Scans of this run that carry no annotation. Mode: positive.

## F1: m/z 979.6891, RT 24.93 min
639.3561 24
979.6897 999

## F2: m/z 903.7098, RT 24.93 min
691.9739 25
903.7103 999

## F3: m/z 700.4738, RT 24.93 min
95.0851 10
281.2480 11
283.2632 30
307.2649 26
309.2796 26
697.9989 177
698.4984 111
700.4731 999

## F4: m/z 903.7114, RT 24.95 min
691.9700 17
903.7112 999

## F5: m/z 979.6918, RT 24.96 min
639.3545 15
979.6897 999

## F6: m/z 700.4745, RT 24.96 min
95.0859 10
283.2639 32
307.2635 24
309.2801 20
697.4984 12
697.9975 159
698.4974 113
700.4732 999

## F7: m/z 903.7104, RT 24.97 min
903.7104 999

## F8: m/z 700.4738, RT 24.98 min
283.2629 29
307.2634 22
308.2667 10
309.2801 14
669.4554 13
697.4996 9
697.9996 162
698.5000 98
700.4741 999

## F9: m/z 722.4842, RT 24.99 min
281.2482 30
309.2775 32
691.4689 83
691.9718 39
719.5065 28
720.0103 257
720.5115 182
722.4850 999

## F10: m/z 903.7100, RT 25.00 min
903.7109 999

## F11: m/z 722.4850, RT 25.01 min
281.2485 31
309.2793 45
691.4685 52
691.9664 33
720.0132 280
720.5134 163
722.4860 999

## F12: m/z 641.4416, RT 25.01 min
283.2641 92
609.4457 29
638.9667 36
639.4572 132
639.5525 39
641.4424 999

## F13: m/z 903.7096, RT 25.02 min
903.7096 999

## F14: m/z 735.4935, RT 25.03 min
307.2643 28
309.2802 34
700.4744 25
700.9745 19
701.4767 13
733.5233 22
735.4944 999

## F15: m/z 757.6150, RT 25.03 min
722.4877 32
722.9894 41
723.4935 21
755.5240 33
756.0374 31
757.6163 999

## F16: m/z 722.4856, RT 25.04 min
281.2475 22
309.2779 36
691.4701 52
691.9688 35
720.0112 301
720.5117 169
722.4861 999

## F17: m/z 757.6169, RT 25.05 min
691.4695 14
722.4861 35
722.9869 29
723.4909 17
756.0402 17
757.6165 999

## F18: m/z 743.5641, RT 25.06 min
709.4764 40
712.5085 29
713.4797 176
713.9827 52
741.5235 518
742.0243 451
743.5643 999

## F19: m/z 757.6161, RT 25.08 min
722.4883 34
722.9897 30
723.4880 15
754.9965 10
755.5059 13
756.0145 15
756.0398 14
757.6173 999

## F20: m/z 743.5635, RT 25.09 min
713.4834 75
713.9803 25
741.5239 481
742.0253 391
743.5647 999

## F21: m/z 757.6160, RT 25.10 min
722.4874 32
722.9907 29
723.4905 12
755.4982 9
755.5198 14
756.0111 9
757.6165 999

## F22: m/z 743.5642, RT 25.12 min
309.2804 46
713.4798 56
713.9831 25
741.5231 483
742.0258 497
743.5646 999

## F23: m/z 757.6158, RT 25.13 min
722.4867 24
722.9872 16
723.4896 9
755.5281 9
756.0110 10
757.6165 999

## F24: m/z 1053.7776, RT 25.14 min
309.2801 7
771.5225 34
772.5255 15
843.5443 9
1051.7577 14
1053.7793 999

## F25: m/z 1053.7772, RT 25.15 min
309.2793 5
310.2818 6
771.5229 30
772.5270 14
843.5454 10
857.5587 5
1051.7603 6
1053.7783 999

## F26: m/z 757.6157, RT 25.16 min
722.4790 9
722.9866 15
755.5382 13
756.0359 11
757.6156 999

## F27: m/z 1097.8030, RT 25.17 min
815.5479 92
816.5532 37
887.5668 17
1097.8040 999

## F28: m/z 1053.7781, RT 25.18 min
309.2793 7
310.2831 6
771.5232 37
772.5267 18
843.5447 12
844.5475 6
857.5607 8
1053.7792 999

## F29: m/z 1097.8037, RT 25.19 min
309.2786 6
310.2815 6
771.5231 8
815.5496 60
816.5516 24
817.5525 9
887.5687 10
901.5891 6
1095.8447 6
1097.8042 999

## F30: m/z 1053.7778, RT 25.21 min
309.2787 6
310.2824 7
771.5222 48
772.5267 23
843.5432 15
844.5470 7
857.5593 9
1053.7780 999

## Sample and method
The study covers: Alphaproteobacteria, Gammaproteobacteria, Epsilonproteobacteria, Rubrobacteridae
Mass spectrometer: maXis
Method: C18 reversed phase, positive ESI, maXis QToF
Extract: acetone extract of biomass
Material: bacterial cells
Project: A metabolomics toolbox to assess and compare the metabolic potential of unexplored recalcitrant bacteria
